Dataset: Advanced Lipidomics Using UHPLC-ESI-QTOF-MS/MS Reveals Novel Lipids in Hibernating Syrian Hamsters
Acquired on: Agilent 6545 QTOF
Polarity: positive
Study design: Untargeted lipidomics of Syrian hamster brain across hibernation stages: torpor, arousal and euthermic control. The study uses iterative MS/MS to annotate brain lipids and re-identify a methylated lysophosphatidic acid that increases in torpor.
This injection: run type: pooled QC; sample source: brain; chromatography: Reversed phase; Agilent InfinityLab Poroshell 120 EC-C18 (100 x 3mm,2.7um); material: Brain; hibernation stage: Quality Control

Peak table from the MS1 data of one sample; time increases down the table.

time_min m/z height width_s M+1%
7.61 845.620 1.7e3 9 -
7.61 936.569 1.0e3 8 67
7.61 962.564 9.5e2 9 -
7.63 847.600 1.4e3 21 -
7.63 643.529 7.4e2 9 -
7.65 862.536 8.8e3 10 50
7.65 870.540 3.5e3 10 49
7.65 884.527 1.6e3 17 68
7.65 737.587 1.2e3 7 -
7.65 1644.021 1.2e3 9 108
7.65 114.111 8.0e2 18 -
7.65 388.317 8.0e2 21 -
7.66 802.478 6.4e3 7 42
7.66 1496.067 5.8e3 8 88
7.66 1550.018 4.5e3 6 94
7.66 898.606 4.4e3 7 56
7.66 1596.097 2.8e3 6 93
7.66 1518.048 2.6e3 7 90
7.66 1622.037 1.4e3 9 93
7.66 1618.075 1.3e3 5 96
7.66 1540.030 1.2e3 7 106
7.66 623.503 1.0e3 8 -
7.66 1604.064 9.9e2 5 109
7.66 1642.006 8.6e2 5 76
7.66 1237.250 7.9e2 6 127
7.66 1618.006 7.7e2 6 107
7.68 868.618 5.1e3 7 52
7.68 890.490 3.7e3 10 50
7.68 1572.000 2.7e3 6 102
7.68 1593.982 2.6e3 6 92
7.68 1600.056 2.2e3 9 90
7.68 850.476 1.5e3 11 64
7.68 848.479 1.3e3 10 53
7.68 996.434 1.3e3 12 57
7.68 824.460 1.1e3 8 -
7.68 939.542 1.0e3 10 58
7.68 1201.740 9.9e2 4 -
7.68 916.485 9.4e2 9 77
7.68 1640.053 8.3e2 7 95
7.68 1666.004 7.9e2 8 99
7.68 672.527 7.5e2 98 -
7.70 906.477 1.2e3 9 42
7.70 1248.744 9.6e2 8 93
7.70 893.464 9.1e2 8 63
7.70 1226.252 8.9e2 5 78
7.71 876.622 8.7e2 8 -
7.71 196.181 8.4e2 100 -
7.73 916.653 2.7e3 10 57
7.73 856.506 2.7e3 22 -
7.73 1614.143 1.2e3 7 84
7.75 785.642 8.8e3 10 -
7.75 858.600 8.5e3 9 55
7.75 1546.082 6.0e3 7 104
7.75 772.629 2.6e3 8 51
7.75 1568.065 2.2e3 8 105
7.75 750.575 1.9e3 10 -
7.75 1590.048 1.7e3 7 97
7.75 880.583 1.0e3 7 54
7.75 900.494 9.2e2 21 -
7.75 807.022 8.5e2 4 -
7.75 879.495 7.6e2 15 -
7.76 726.587 7.2e3 10 59
7.76 754.618 2.2e3 7 55
7.76 708.577 1.5e3 9 41
7.76 793.053 1.1e3 9 -
7.76 924.507 9.0e2 10 -
7.76 896.551 8.6e2 12 -
7.76 1618.090 8.5e2 8 -
7.76 1490.114 7.5e2 7 118
7.78 886.554 7.9e3 9 48
7.78 889.529 4.8e3 10 52
7.78 912.549 4.7e3 10 45
7.78 779.545 3.0e3 7 96
7.78 1540.129 3.0e3 7 85
7.78 1586.111 2.7e3 6 97
7.78 844.543 1.7e3 9 52
7.78 1536.097 1.3e3 7 95
7.78 600.325 1.2e3 10 -
7.78 911.552 1.2e3 14 -
7.78 992.498 1.1e3 10 70
7.78 870.596 1.1e3 15 -
7.78 1530.128 1.0e3 6 97
7.78 795.616 9.9e2 6 -
7.78 781.049 9.1e2 7 -
7.78 551.503 7.9e2 6 -
7.78 829.517 7.9e2 5 -
7.78 968.556 7.9e2 8 -
7.80 540.303 2.6e3 10 32
7.80 712.488 1.9e3 9 51
7.80 950.509 1.3e3 10 61
7.80 680.522 1.1e3 8 49
7.80 899.646 1.1e3 7 61
7.80 856.652 1.0e3 9 61
7.80 940.528 8.4e2 5 -
7.81 857.510 1.4e3 21 -
7.81 1594.085 1.1e3 8 110
7.81 1522.082 1.1e3 14 91
7.83 748.528 6.8e3 9 41
7.83 721.551 4.9e3 10 39
7.83 798.644 4.9e3 9 54
7.83 780.634 4.1e3 9 53
7.83 1572.098 3.2e3 7 96
7.83 1616.068 1.1e3 7 89
7.83 819.527 8.4e2 8 72
7.85 620.572 3.1e3 16 47
7.85 820.627 2.7e3 10 -
7.85 797.580 2.5e3 9 -
7.85 922.564 1.6e3 8 59
7.85 878.493 1.6e3 21 -
7.85 562.519 9.6e2 9 -
7.86 1580.067 1.3e3 8 97
7.86 876.492 1.2e3 13 66
7.86 806.492 9.1e2 18 -
7.88 826.606 3.5e3 8 51
7.88 720.553 3.4e3 10 -
7.88 916.505 2.4e3 10 57
7.88 720.594 2.2e3 7 -
7.88 728.585 2.0e3 19 -
7.88 828.493 1.2e3 12 72
7.88 942.494 1.2e3 11 65
7.88 614.583 1.1e3 6 -
7.88 683.522 9.7e2 16 -
7.88 919.481 9.3e2 8 72
7.88 779.607 8.5e2 10 -
7.90 1022.450 1.4e3 9 59
7.90 152.107 8.9e2 8 -
7.91 522.597 5.9e3 22 45
7.91 629.549 1.5e3 12 46
7.91 585.478 8.7e2 69 -
7.93 547.399 1.4e3 25 -
7.93 654.601 9.2e2 22 51
7.95 793.583 1.9e3 7 -
7.95 605.454 1.6e3 31 44
7.96 749.614 1.9e3 7 46
7.96 582.556 1.8e3 9 47
7.96 872.553 7.9e2 10 -
7.98 862.553 4.3e3 12 50
7.98 760.487 2.1e3 12 -
7.98 1530.053 1.0e3 7 -
7.98 776.578 8.0e2 28 -
8.00 796.525 7.3e3 8 55
8.00 846.540 4.9e3 9 48
8.00 738.504 4.9e3 10 49
8.00 888.548 3.2e3 9 45
8.00 865.528 3.2e3 9 67
8.00 1548.097 2.3e3 7 97
8.00 1516.129 2.2e3 6 97
8.00 912.569 2.1e3 11 57
8.00 1566.144 2.1e3 6 101
8.00 915.544 1.8e3 10 61
8.00 938.564 1.4e3 10 60
8.00 1520.064 1.4e3 5 86
8.00 1542.047 1.3e3 6 92
8.00 806.060 1.2e3 8 -
8.00 880.581 1.1e3 5 -
8.00 926.508 8.3e2 13 56
8.00 1592.059 8.3e2 5 87
8.00 766.578 8.1e2 12 -
8.00 1570.079 8.0e2 4 106
8.01 577.519 7.9e3 9 42
8.01 858.600 7.4e3 9 54
8.01 1480.035 4.2e3 6 95
8.01 1498.083 3.7e3 7 102
8.01 711.493 3.4e3 9 -
8.01 916.653 2.4e3 10 62
8.01 1502.017 2.0e3 6 90
8.01 778.477 1.9e3 8 53
8.01 972.433 1.7e3 11 47
8.01 599.502 1.1e3 7 -
8.01 1524.000 1.1e3 6 105
8.01 1456.034 7.9e2 6 109
8.03 805.617 4.6e3 10 51
8.03 866.489 3.4e3 9 55
8.03 689.512 1.9e3 9 -
8.03 1545.984 1.2e3 6 99
8.03 882.488 1.1e3 6 -
8.03 824.479 1.0e3 11 53
8.03 761.489 8.7e2 11 -
8.03 713.498 7.9e2 7 -
8.05 724.570 3.7e3 7 51
8.05 761.638 2.2e3 16 -
8.05 702.587 2.0e3 10 52
8.05 826.476 1.8e3 11 49
8.05 734.613 1.5e3 9 51
8.05 733.475 1.4e3 10 57
8.05 842.567 1.2e3 9 55
8.05 892.486 9.6e2 11 62
8.05 869.465 9.6e2 20 51
8.05 643.530 7.6e2 18 -
8.06 739.572 3.9e3 8 -
8.08 153.139 2.9e3 104 -
8.08 852.621 1.5e3 12 62
8.08 155.154 9.5e2 102 -
8.08 641.548 8.7e2 10 -
8.08 694.618 7.6e2 28 -
8.10 658.511 1.3e3 122 -
8.10 781.633 1.2e3 6 -
8.10 749.530 9.6e2 6 -
8.11 756.634 5.4e3 8 56
8.11 876.622 2.4e3 9 53
